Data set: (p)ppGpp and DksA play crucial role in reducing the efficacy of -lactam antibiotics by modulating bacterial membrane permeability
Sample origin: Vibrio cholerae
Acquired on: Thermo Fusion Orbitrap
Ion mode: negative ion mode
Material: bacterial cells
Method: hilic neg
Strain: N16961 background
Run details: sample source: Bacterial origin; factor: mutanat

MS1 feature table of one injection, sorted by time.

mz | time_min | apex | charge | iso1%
944.5105 | 7.43 | 2.6e4 | - | -
790.0345 | 7.43 | 2.6e4 | - | -
587.4764 | 7.43 | 2.5e4 | - | -
961.5512 | 7.43 | 2.5e4 | - | -
222.1367 | 7.43 | 2.4e4 | - | -
561.9807 | 7.43 | 2.4e4 | - | -
200.9726 | 7.43 | 2.0e4 | - | -
171.0274 | 7.43 | 2.0e4 | - | -
512.9867 | 7.43 | 1.9e4 | - | -
650.4910 | 7.43 | 1.8e4 | - | -
729.9755 | 7.43 | 1.7e4 | - | -
211.0086 | 7.43 | 1.7e4 | - | -
761.0129 | 7.46 | 6.1e4 | - | -
127.9964 | 7.46 | 6.1e4 | - | -
659.0008 | 7.46 | 5.7e4 | - | -
533.9922 | 7.46 | 5.6e4 | 2 | 51
751.4823 | 7.46 | 5.5e4 | - | -
768.5226 | 7.46 | 5.4e4 | - | -
862.5062 | 7.46 | 5.2e4 | - | -
885.9658 | 7.46 | 5.0e4 | - | -
673.0284 | 7.46 | 4.9e4 | - | -
716.9977 | 7.46 | 4.9e4 | - | -
720.0117 | 7.46 | 4.3e4 | - | -
884.0180 | 7.46 | 4.1e4 | - | -
828.9904 | 7.46 | 3.9e4 | - | -
985.5127 | 7.46 | 3.6e4 | - | -
553.0117 | 7.46 | 3.5e4 | - | -
838.5453 | 7.46 | 3.5e4 | - | -
429.0236 | 7.46 | 3.1e4 | - | -
927.9712 | 7.46 | 3.0e4 | - | -
913.0395 | 7.46 | 2.9e4 | - | -
915.4891 | 7.46 | 2.9e4 | - | -
82.0032 | 7.46 | 2.7e4 | - | -
691.2091 | 7.46 | 2.5e4 | - | -
669.9806 | 7.46 | 2.4e4 | - | -
577.5664 | 7.46 | 2.4e4 | - | -
140.8326 | 7.46 | 2.0e4 | - | -
761.5149 | 7.46 | 1.9e4 | - | -
840.9710 | 7.46 | 1.9e4 | - | -
746.9869 | 7.49 | 6.4e4 | - | -
142.9959 | 7.49 | 5.1e4 | - | -
676.9644 | 7.49 | 4.9e4 | - | -
787.9895 | 7.49 | 4.7e4 | - | -
347.0198 | 7.49 | 4.6e4 | - | -
582.9804 | 7.49 | 4.0e4 | - | -
717.9663 | 7.49 | 3.8e4 | - | -
606.9984 | 7.49 | 3.7e4 | - | -
623.9823 | 7.49 | 3.4e4 | - | -
712.9634 | 7.49 | 3.0e4 | - | -
127.0188 | 7.49 | 2.2e4 | - | -
740.9579 | 7.49 | 2.1e4 | - | -
126.9834 | 7.49 | 1.6e4 | - | -
450.9801 | 7.52 | 6.2e4 | - | -
368.9769 | 7.52 | 5.7e4 | - | -
320.9711 | 7.52 | 3.4e4 | - | -
346.9742 | 7.52 | 3.0e4 | - | -
606.9419 | 7.52 | 2.5e4 | - | -
232.9656 | 7.52 | 2.4e4 | - | -
418.9743 | 7.52 | 2.1e4 | - | -
428.9772 | 7.52 | 2.0e4 | - | -
518.9674 | 7.52 | 1.9e4 | - | -
314.9690 | 7.52 | 1.7e4 | - | -
204.9707 | 7.55 | 3.1e4 | - | -
286.9740 | 7.55 | 2.9e4 | - | -
264.9709 | 7.55 | 1.1e4 | - | -
344.9584 | 7.58 | 4.5e4 | - | -
384.9510 | 7.58 | 1.6e4 | - | -
100.9855 | 7.58 | 1.5e4 | - | -
566.9229 | 7.58 | 1.2e4 | - | -
548.8999 | 7.58 | 9.2e3 | - | -
368.9197 | 7.58 | 6.7e3 | - | -
289.0495 | 7.58 | 5.9e3 | - | -
648.9262 | 7.58 | 5.7e3 | - | -
156.9649 | 7.58 | 5.1e3 | - | -
336.9453 | 7.61 | 1.5e4 | - | -
484.9198 | 7.61 | 1.3e4 | - | -
482.9282 | 7.61 | 1.2e4 | - | -
402.9169 | 7.61 | 1.1e4 | - | -
564.9312 | 7.61 | 1.0e4 | - | -
248.9396 | 7.61 | 8.8e3 | - | -
664.9006 | 7.61 | 7.6e3 | - | -
442.9091 | 7.61 | 6.1e3 | - | -
264.9534 | 7.61 | 6.0e3 | - | -
646.8768 | 7.61 | 5.9e3 | - | -
462.9381 | 7.61 | 5.7e3 | - | -
500.9514 | 7.61 | 5.5e3 | - | -
117.9757 | 7.61 | 5.2e3 | - | -
120.9486 | 7.61 | 5.0e3 | - | -
143.0216 | 7.64 | 5.3e4 | - | -
220.9446 | 7.64 | 2.9e4 | - | -
302.9478 | 7.64 | 2.0e4 | - | -
222.9369 | 7.64 | 1.3e4 | - | -
418.3258 | 7.64 | 1.0e4 | - | -
360.9066 | 7.64 | 8.6e3 | - | -
144.9753 | 7.64 | 7.7e3 | - | -
466.8965 | 7.64 | 7.6e3 | - | -
278.9034 | 7.64 | 7.2e3 | - | -
387.2755 | 7.64 | 7.1e3 | - | -
384.8936 | 7.64 | 7.0e3 | - | -
458.8838 | 7.64 | 6.6e3 | - | -
564.8737 | 7.64 | 5.9e3 | - | -
322.9111 | 7.64 | 5.5e3 | - | -
680.8744 | 7.64 | 5.5e3 | - | -
134.0471 | 7.67 | 4.6e4 | - | -
167.8775 | 7.67 | 2.2e4 | - | -
118.9516 | 7.67 | 1.3e4 | - | -
298.9318 | 7.67 | 1.3e4 | - | -
418.9484 | 7.67 | 1.3e4 | - | -
380.9351 | 7.67 | 9.6e3 | - | -
540.8867 | 7.67 | 7.5e3 | - | -
498.9021 | 7.67 | 7.2e3 | - | -
404.9142 | 7.67 | 6.5e3 | - | -
376.8804 | 7.67 | 6.3e3 | - | -
356.8905 | 7.67 | 5.4e3 | - | -
584.8943 | 7.67 | 4.9e3 | - | -
560.9152 | 7.67 | 4.9e3 | - | -
121.0293 | 7.70 | 5.4e4 | - | -
238.9108 | 7.70 | 2.0e4 | - | -
376.9636 | 7.70 | 1.8e4 | - | -
320.9140 | 7.70 | 1.5e4 | - | -
582.8969 | 7.70 | 1.1e4 | - | -
500.8938 | 7.70 | 9.8e3 | - | -
598.8712 | 7.70 | 9.7e3 | - | -
240.9080 | 7.70 | 8.0e3 | - | -
556.8607 | 7.70 | 7.1e3 | - | -
302.8904 | 7.70 | 7.1e3 | - | -
502.8913 | 7.70 | 7.0e3 | - | -
420.8883 | 7.70 | 6.1e3 | - | -
256.9394 | 7.70 | 5.4e3 | - | -
356.1037 | 7.70 | 5.2e3 | - | -
360.9324 | 7.73 | 3.0e4 | - | -
442.9355 | 7.73 | 2.0e4 | - | -
474.2217 | 7.73 | 1.3e4 | - | -
400.9248 | 7.73 | 1.3e4 | - | -
332.0591 | 7.73 | 9.2e3 | - | -
638.8065 | 7.73 | 6.5e3 | - | -
299.1015 | 7.73 | 5.6e3 | - | -
696.8490 | 7.73 | 5.5e3 | - | -
662.9084 | 7.73 | 5.1e3 | - | -
92.9278 | 7.76 | 3.4e4 | - | -
259.0226 | 7.76 | 2.1e4 | - | -
418.8909 | 7.76 | 1.3e4 | - | -
434.9224 | 7.76 | 1.1e4 | - | -
146.0457 | 7.76 | 1.1e4 | - | -
254.9422 | 7.76 | 1.0e4 | - | -
143.9154 | 7.76 | 8.5e3 | - | -
622.8327 | 7.76 | 6.4e3 | - | -
576.8240 | 7.76 | 6.0e3 | - | -
338.9425 | 7.76 | 5.8e3 | - | -
417.3225 | 7.79 | 3.2e4 | - | -
318.9218 | 7.79 | 1.8e4 | - | -
352.9192 | 7.79 | 1.5e4 | - | -
622.9158 | 7.79 | 8.6e3 | - | -
474.8575 | 7.79 | 8.0e3 | - | -
229.0120 | 7.79 | 7.7e3 | - | -
264.9136 | 7.79 | 6.5e3 | - | -
638.8895 | 7.79 | 6.3e3 | - | -
600.8688 | 7.79 | 6.3e3 | - | -
312.9009 | 7.79 | 5.8e3 | - | -
478.9121 | 7.79 | 5.7e3 | - | -
241.2174 | 7.82 | 1.1e4 | - | -
178.8404 | 7.82 | 1.1e4 | - | -
540.9125 | 7.82 | 1.0e4 | - | -
338.8853 | 7.82 | 8.8e3 | - | -
232.9755 | 7.82 | 8.8e3 | - | -
574.8279 | 7.82 | 8.4e3 | - | -
183.1026 | 7.82 | 5.4e3 | - | -
116.0715 | 7.85 | 2.1e4 | - | -
336.8880 | 7.85 | 1.7e4 | - | -
78.9589 | 7.85 | 1.6e4 | - | -
474.9408 | 7.85 | 9.1e3 | - | -
312.8435 | 7.85 | 8.0e3 | - | -
328.8748 | 7.85 | 7.4e3 | - | -
580.9051 | 7.85 | 6.9e3 | - | -
191.0197 | 7.88 | 1.5e4 | - | -
532.8419 | 7.88 | 1.2e4 | - | -
450.8963 | 7.88 | 9.0e3 | - | -
396.9089 | 7.88 | 8.8e3 | - | -
400.8674 | 7.88 | 6.4e3 | - | -
296.9528 | 7.88 | 6.2e3 | - | -
129.0192 | 7.88 | 6.0e3 | - | -
518.8654 | 7.88 | 5.9e3 | - | -
410.8780 | 7.88 | 5.2e3 | - | -
115.0035 | 7.91 | 1.4e4 | - | -
416.8989 | 7.91 | 1.0e4 | - | -
516.8678 | 7.91 | 1.0e4 | - | -
132.8677 | 7.91 | 9.8e3 | - | -
274.8874 | 7.91 | 7.3e3 | - | -
492.8233 | 7.91 | 7.0e3 | - | -
171.0063 | 7.91 | 5.8e3 | - | -
314.8407 | 7.91 | 5.3e3 | - | -
576.8891 | 7.91 | 5.1e3 | - | -
154.9282 | 7.94 | 8.0e3 | - | -
280.9274 | 7.94 | 7.0e3 | - | -
572.8344 | 7.94 | 6.1e3 | - | -
173.1183 | 7.94 | 4.9e3 | - | -
94.9249 | 7.97 | 2.3e4 | - | -
154.0621 | 7.97 | 1.5e4 | - | -
220.8873 | 7.97 | 7.7e3 | - | -
191.1077 | 7.97 | 7.1e3 | - | -
177.0920 | 7.97 | 5.5e3 | - | -
238.9167 | 7.97 | 5.2e3 | - | -
157.9941 | 8.00 | 5.6e4 | - | -
278.9293 | 8.00 | 4.6e4 | - | -
236.9186 | 8.00 | 2.3e4 | - | -
434.8647 | 8.00 | 1.2e4 | - | -
314.9058 | 8.00 | 1.0e4 | - | -
614.8455 | 8.00 | 8.7e3 | - | -
556.8864 | 8.00 | 8.2e3 | - | -
412.8177 | 8.00 | 7.4e3 | - | -
134.0471 | 8.03 | 3.8e4 | - | -
113.0242 | 8.03 | 1.1e4 | - | -
135.8947 | 8.03 | 5.9e3 | - | -
276.9499 | 8.03 | 5.5e3 | - | -
111.0086 | 8.03 | 5.5e3 | - | -
127.0148 | 8.03 | 5.3e3 | - | -
230.8976 | 8.03 | 5.2e3 | - | -
265.1481 | 8.03 | 5.1e3 | - | -
394.8596 | 8.03 | 4.9e3 | - | -
470.8414 | 8.06 | 6.6e3 | - | -
354.9166 | 8.06 | 6.5e3 | - | -
214.8663 | 8.06 | 6.2e3 | - | -
590.8017 | 8.06 | 6.1e3 | - | -
428.8491 | 8.06 | 5.4e3 | - | -
458.9095 | 8.08 | 1.3e4 | - | -
130.9571 | 8.08 | 5.4e3 | - | -
78.9187 | 8.08 | 5.3e3 | - | -
330.8719 | 8.08 | 5.2e3 | - | -
96.9219 | 8.08 | 5.1e3 | - | -
180.8399 | 8.11 | 8.3e3 | - | -
294.8773 | 8.11 | 8.1e3 | - | -
372.8644 | 8.11 | 7.5e3 | - | -
534.8396 | 8.11 | 6.4e3 | - | -
572.7773 | 8.11 | 6.1e3 | - | -
568.8188 | 8.11 | 5.4e3 | - | -
434.2663 | 8.14 | 1.9e4 | - | -
392.8545 | 8.14 | 7.9e3 | - | -
508.7974 | 8.14 | 6.2e3 | - | -
390.2945 | 8.17 | 1.9e4 | - | -
412.8828 | 8.17 | 8.9e3 | - | -
388.8384 | 8.17 | 8.2e3 | - | -
490.8315 | 8.17 | 6.3e3 | - | -
256.8820 | 8.20 | 1.2e4 | - | -
166.0509 | 8.20 | 7.9e3 | - | -
180.8399 | 8.20 | 7.4e3 | - | -
279.2331 | 8.20 | 6.7e3 | - | -
494.8861 | 8.20 | 5.4e3 | - | -
89.0242 | 8.23 | 5.3e4 | - | -
134.8945 | 8.23 | 3.8e4 | - | -
294.9605 | 8.23 | 1.9e4 | - | -
436.8624 | 8.23 | 7.3e3 | - | -
410.8203 | 8.23 | 6.3e3 | - | -
592.7982 | 8.23 | 5.6e3 | - | -
236.9714 | 8.23 | 5.3e3 | - | -
510.8601 | 8.26 | 5.2e3 | - | -
157.1233 | 8.29 | 3.5e4 | - | -
290.8613 | 8.29 | 9.2e3 | - | -
318.8644 | 8.29 | 8.0e3 | - | -
220.1470 | 8.29 | 6.3e3 | - | -
514.8759 | 8.29 | 6.3e3 | - | -
292.9239 | 8.29 | 5.8e3 | - | -
336.8936 | 8.29 | 5.0e3 | - | -
194.9466 | 8.32 | 2.0e4 | - | -
212.8741 | 8.32 | 1.1e4 | - | -
134.0174 | 8.32 | 5.8e3 | - | -
648.7910 | 8.32 | 5.2e3 | - | -
224.7904 | 8.32 | 5.0e3 | - | -
334.8958 | 8.35 | 1.7e4 | - | -
630.8195 | 8.35 | 6.6e3 | - | -
135.0310 | 8.35 | 6.4e3 | - | -
257.2399 | 8.35 | 5.6e3 | - | -
632.8167 | 8.35 | 5.1e3 | - | -
474.8000 | 8.35 | 4.8e3 | - | -
510.7948 | 8.41 | 5.9e3 | - | -
96.9599 | 8.41 | 5.5e3 | - | -
254.8848 | 8.44 | 3.1e4 | - | -
368.8931 | 8.44 | 1.4e4 | - | -
161.0454 | 8.44 | 1.1e4 | - | -
338.9890 | 8.47 | 2.2e4 | - | -
71.0136 | 8.47 | 8.5e3 | - | -
87.0198 | 8.47 | 5.5e3 | - | -
151.0400 | 8.47 | 5.5e3 | - | -
227.1014 | 8.50 | 3.1e4 | - | -
180.8399 | 8.50 | 1.1e4 | - | -
282.2521 | 8.50 | 8.6e3 | - | -
486.8156 | 8.50 | 6.1e3 | - | -
588.8085 | 8.50 | 5.5e3 | - | -
135.0306 | 8.50 | 5.3e3 | - | -
221.0280 | 8.50 | 5.2e3 | - | -
172.8991 | 8.50 | 5.1e3 | - | -
134.0358 | 8.50 | 5.0e3 | - | -
86.0246 | 8.50 | 4.9e3 | - | -
243.0754 | 8.53 | 3.3e4 | - | -
203.0569 | 8.53 | 1.8e4 | - | -
374.2451 | 8.53 | 1.6e4 | - | -
219.0309 | 8.53 | 1.5e4 | - | -
246.0498 | 8.53 | 8.9e3 | - | -
230.0759 | 8.53 | 7.8e3 | - | -
205.0539 | 8.53 | 6.8e3 | - | -
147.0298 | 8.53 | 5.6e3 | - | -
530.8500 | 8.53 | 5.6e3 | - | -
309.1708 | 8.53 | 5.3e3 | - | -
269.2488 | 8.56 | 7.4e3 | - | -
245.0546 | 8.56 | 6.9e3 | - | -
130.9571 | 8.59 | 5.1e3 | - | -
382.8865 | 8.59 | 4.9e3 | - | -
178.8429 | 8.62 | 1.4e4 | - | -
271.0817 | 8.62 | 1.0e4 | - | -
185.1547 | 8.62 | 7.4e3 | - | -
255.1077 | 8.62 | 6.8e3 | - | -
247.0371 | 8.62 | 6.3e3 | - | -
144.0664 | 8.62 | 5.7e3 | - | -
113.0606 | 8.62 | 5.1e3 | - | -
101.0242 | 8.65 | 5.3e4 | - | -
98.9667 | 8.65 | 5.2e4 | - | -
131.0825 | 8.65 | 1.9e4 | - | -
228.2051 | 8.65 | 1.7e4 | - | -
270.9161 | 8.65 | 1.3e4 | - | -
214.9495 | 8.65 | 5.7e3 | - | -
135.0310 | 8.68 | 7.4e3 | - | -
108.9018 | 8.70 | 4.3e4 | - | -
176.8433 | 8.70 | 1.6e4 | - | -
312.8488 | 8.70 | 5.7e3 | - | -
435.2697 | 8.70 | 5.5e3 | - | -
215.0328 | 8.70 | 5.0e3 | - | -
89.0242 | 8.73 | 5.2e4 | - | -
142.0508 | 8.73 | 7.9e3 | - | -
426.8518 | 8.73 | 5.7e3 | - | -
121.0293 | 8.76 | 6.1e4 | - | -
306.8353 | 8.79 | 6.7e3 | - | -
132.0202 | 8.79 | 5.3e3 | - | -
222.7908 | 8.79 | 4.9e3 | - | -
203.0230 | 8.82 | 6.0e3 | - | -
514.8184 | 8.82 | 5.5e3 | - | -
140.0352 | 8.82 | 4.8e3 | - | -
125.9000 | 8.88 | 6.2e3 | - | -
326.1879 | 8.88 | 5.3e3 | - | -
508.7976 | 8.88 | 4.8e3 | - | -
392.7971 | 8.91 | 5.7e3 | - | -
143.0712 | 8.94 | 3.4e4 | - | -
310.8513 | 8.94 | 1.5e4 | - | -
330.8147 | 8.94 | 1.2e4 | - | -
248.8688 | 8.94 | 5.7e3 | - | -
153.0304 | 8.94 | 5.5e3 | - | -
136.9910 | 8.94 | 5.3e3 | - | -
89.0242 | 8.97 | 5.3e4 | - | -
180.8400 | 8.97 | 8.1e3 | - | -
232.8374 | 8.97 | 6.9e3 | - | -
375.2754 | 8.97 | 6.7e3 | - | -
170.9021 | 9.00 | 1.3e4 | - | -
606.7761 | 9.00 | 5.7e3 | - | -
380.8895 | 9.00 | 5.1e3 | - | -
386.7814 | 9.00 | 4.9e3 | - | -
354.8411 | 9.00 | 4.9e3 | - | -
155.0462 | 9.00 | 4.9e3 | - | -
220.7929 | 9.00 | 4.9e3 | - | -
114.0559 | 9.03 | 5.8e3 | - | -
130.0409 | 9.03 | 5.1e3 | - | -
392.9378 | 9.15 | 1.3e4 | - | -
378.9044 | 9.15 | 6.0e3 | - | -
78.9187 | 9.15 | 5.8e3 | - | -
404.7472 | 9.15 | 5.0e3 | - | -
106.0409 | 9.24 | 2.0e4 | - | -
330.8797 | 9.24 | 8.8e3 | - | -
530.8499 | 9.24 | 6.9e3 | - | -
164.0208 | 9.24 | 5.5e3 | - | -
325.1845 | 9.27 | 2.2e4 | - | -
328.8174 | 9.27 | 1.2e4 | - | -
346.9284 | 9.27 | 5.8e3 | - | -
74.0245 | 9.30 | 1.2e4 | - | -
171.1026 | 9.32 | 3.6e4 | - | -
442.8257 | 9.32 | 8.3e3 | - | -
428.8568 | 9.32 | 7.6e3 | - | -
312.8435 | 9.35 | 4.9e3 | - | -
180.8399 | 9.38 | 8.1e3 | - | -
272.8380 | 9.38 | 6.6e3 | - | -
400.7578 | 9.38 | 5.0e3 | - | -
236.8613 | 9.41 | 9.9e3 | - | -
416.8413 | 9.41 | 7.7e3 | - | -
490.7740 | 9.41 | 5.7e3 | - | -
410.8264 | 9.41 | 4.9e3 | - | -
244.9612 | 9.44 | 5.7e3 | - | -
74.9617 | 9.44 | 4.9e3 | - | -
376.9063 | 9.47 | 2.2e4 | - | -
428.7917 | 9.47 | 8.2e3 | - | -
311.1689 | 9.50 | 3.3e4 | - | -
450.8386 | 9.50 | 1.4e4 | - | -
514.8186 | 9.50 | 5.5e3 | - | -
143.9784 | 9.50 | 5.1e3 | - | -
162.9398 | 9.50 | 5.0e3 | - | -
404.8123 | 9.53 | 6.0e3 | - | -
265.1481 | 9.53 | 5.8e3 | - | -
136.9226 | 9.53 | 5.5e3 | - | -
354.9166 | 9.53 | 4.8e3 | - | -
352.8619 | 9.56 | 2.4e4 | - | -
122.0358 | 9.56 | 6.2e3 | - | -
172.1059 | 9.56 | 5.2e3 | - | -
460.7972 | 9.56 | 5.0e3 | - | -
530.7926 | 9.56 | 4.8e3 | - | -
158.9700 | 9.59 | 3.1e4 | - | -
